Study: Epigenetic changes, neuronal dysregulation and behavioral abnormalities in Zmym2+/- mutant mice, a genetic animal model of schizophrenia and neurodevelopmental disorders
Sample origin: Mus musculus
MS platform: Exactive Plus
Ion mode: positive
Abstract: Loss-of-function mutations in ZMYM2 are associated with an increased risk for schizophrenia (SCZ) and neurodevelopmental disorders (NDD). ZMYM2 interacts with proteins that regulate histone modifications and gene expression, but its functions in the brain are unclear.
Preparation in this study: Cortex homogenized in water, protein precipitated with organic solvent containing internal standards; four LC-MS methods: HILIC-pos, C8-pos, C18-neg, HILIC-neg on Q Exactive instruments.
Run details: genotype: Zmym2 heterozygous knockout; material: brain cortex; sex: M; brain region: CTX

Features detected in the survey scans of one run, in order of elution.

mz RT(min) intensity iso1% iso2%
697.659 6.60 7.3e5 50 13
675.677 6.60 6.9e5 55 13
552.429 6.60 1.9e5 - -
527.403 6.60 1.1e5 58 -
226.217 6.60 1.0e5 - -
778.633 6.60 6.6e5 54 20
321.316 6.60 4.4e5 23 -
505.389 6.60 1.3e5 49 -
288.922 6.60 9.9e4 - -
718.633 6.60 9.1e4 42 -
436.413 6.62 1.6e5 36 -
746.664 6.62 4.7e5 52 14
414.431 6.62 2.0e5 33 -
347.295 6.62 1.3e5 30 -
795.670 6.64 3.4e5 53 -
712.414 6.64 7.5e4 - -
729.405 6.64 2.0e5 35 -
827.638 6.65 7.2e5 61 19
418.390 6.65 5.6e5 29 -
435.345 6.65 2.2e5 31 -
295.300 6.65 1.2e5 - -
494.307 6.65 8.7e4 - -
371.102 6.65 1.2e5 - -
406.380 6.66 7.6e4 - -
478.178 6.67 1.8e5 39 -
411.383 6.67 1.2e5 - -
484.436 6.68 1.7e5 26 -
420.383 6.68 1.4e5 - -
453.394 6.69 2.7e5 37 -
475.377 6.69 1.3e5 33 -
293.175 6.69 2.5e5 19 -
799.607 6.69 1.2e5 - -
435.384 6.69 1.1e5 40 -
419.278 6.69 8.4e4 - -
518.422 6.70 1.7e5 39 -
419.339 6.70 2.0e5 - -
854.651 6.70 1.5e5 50 25
441.323 6.70 8.5e4 - -
419.353 6.70 8.3e4 - -
411.363 6.70 8.2e4 - -
